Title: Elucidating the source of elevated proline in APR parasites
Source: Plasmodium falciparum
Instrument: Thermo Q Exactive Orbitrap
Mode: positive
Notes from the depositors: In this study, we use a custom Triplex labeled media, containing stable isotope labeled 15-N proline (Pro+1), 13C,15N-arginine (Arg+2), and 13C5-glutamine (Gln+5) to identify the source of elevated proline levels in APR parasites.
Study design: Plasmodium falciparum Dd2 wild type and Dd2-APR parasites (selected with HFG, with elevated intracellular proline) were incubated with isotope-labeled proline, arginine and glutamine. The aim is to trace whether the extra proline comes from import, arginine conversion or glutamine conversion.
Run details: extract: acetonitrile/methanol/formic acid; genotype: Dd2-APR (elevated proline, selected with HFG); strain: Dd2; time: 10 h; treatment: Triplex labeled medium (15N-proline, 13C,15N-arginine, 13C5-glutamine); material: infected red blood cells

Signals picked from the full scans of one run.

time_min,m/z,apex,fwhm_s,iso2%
6.12,464.315,2.4e5,4,-
6.12,528.310,1.9e5,4,-
6.13,503.297,1.8e5,4,-
6.14,502.294,6.0e5,3,-
6.16,250.178,4.7e5,28,-
6.16,476.308,3.6e5,6,-
6.16,480.310,3.0e5,8,-
6.16,266.173,2.1e5,29,-
6.16,438.299,3.9e5,3,-
6.20,121.966,5.6e5,17,-
6.20,103.956,4.2e5,19,-
6.20,105.954,2.0e5,18,-
6.20,89.507,1.8e5,2,-
6.20,123.965,2.6e5,16,-
6.21,256.091,2.5e5,5,-
6.21,482.325,7.3e5,3,5
6.23,203.931,2.8e5,7,-
6.23,89.507,1.9e5,3,-
6.24,205.928,1.9e5,5,-
6.24,152.107,1.9e5,5,-
6.25,174.954,3.8e5,1,-
6.25,174.957,1.8e5,1,-
6.27,89.507,1.9e5,1,-
6.29,454.294,9.9e5,4,-
6.29,526.315,3.3e5,5,-
6.29,139.988,1.2e6,2,-
6.29,172.957,1.1e6,1,-
6.29,154.991,1.0e6,3,-
6.29,287.889,7.9e5,1,-
6.29,328.916,7.2e5,1,-
6.29,305.900,6.9e5,1,-
6.29,180.990,6.3e5,3,-
6.29,186.982,5.2e5,1,-
6.29,111.020,5.2e5,1,-
6.29,97.969,4.4e5,2,-
6.29,131.930,3.9e5,1,-
6.29,89.507,3.8e5,1,-
6.29,139.964,3.6e5,2,-
6.29,181.989,3.5e5,1,-
6.29,131.975,2.5e5,5,-
6.29,110.522,2.3e5,1,-
6.29,318.887,2.3e5,7,-
6.29,213.960,2.1e5,2,-
6.29,231.971,1.9e5,1,-
6.29,140.962,1.9e5,2,-
6.29,213.983,1.7e5,2,-
6.29,112.018,1.7e5,1,-
6.29,144.938,1.7e5,1,-
6.29,264.873,1.7e5,2,-
6.29,277.176,6.3e5,6,-
6.29,270.106,2.5e5,5,-
6.29,468.346,1.7e5,3,-
6.30,285.291,2.1e5,21,-
6.30,512.469,1.8e5,4,-
6.30,524.300,2.0e5,6,-
6.32,156.139,1.9e5,10,-
6.33,165.114,3.5e5,19,-
6.33,385.380,3.4e5,21,-
6.33,100.112,2.6e5,25,-
6.35,171.150,6.4e5,106,-
6.35,329.317,2.1e5,14,-
6.36,760.587,4.6e5,5,17
6.37,172.957,1.2e6,1,-
6.37,328.916,5.0e5,4,-
6.37,287.889,4.7e5,4,-
6.37,174.954,4.0e5,1,-
6.37,131.930,3.8e5,1,-
6.37,318.887,3.2e5,2,-
6.37,213.983,2.1e5,1,-
6.37,295.871,1.8e5,2,-
6.37,184.145,1.8e5,13,-
6.37,87.055,2.5e5,13,-
6.38,293.085,9.5e5,7,-
6.39,365.106,3.0e5,8,-
6.39,118.065,1.2e6,4,-
6.39,114.067,6.8e5,5,-
6.39,520.334,3.7e5,6,-
6.40,172.957,7.1e5,1,-
6.40,131.930,3.5e5,1,-
6.40,287.889,2.6e5,1,-
6.40,174.954,2.3e5,1,-
6.41,74.096,8.1e5,22,-
6.42,174.954,2.0e5,1,-
6.43,158.154,2.2e5,9,-
6.46,301.286,2.3e5,10,-
6.46,764.560,2.5e5,5,-
6.47,205.098,1.1e6,4,-
6.47,118.065,1.0e6,12,-
6.47,244.076,3.5e5,5,-
6.48,752.561,5.4e5,3,-
6.48,276.102,3.8e5,6,-
6.49,771.610,2.5e5,3,-
6.49,773.626,2.1e5,3,-
6.49,796.586,1.7e5,4,-
6.49,98.512,1.3e6,2,-
6.49,139.988,1.2e6,2,38
6.49,287.889,1.2e6,1,-
6.49,328.916,1.2e6,1,21
6.49,154.991,1.2e6,2,-
6.49,305.900,1.1e6,1,19
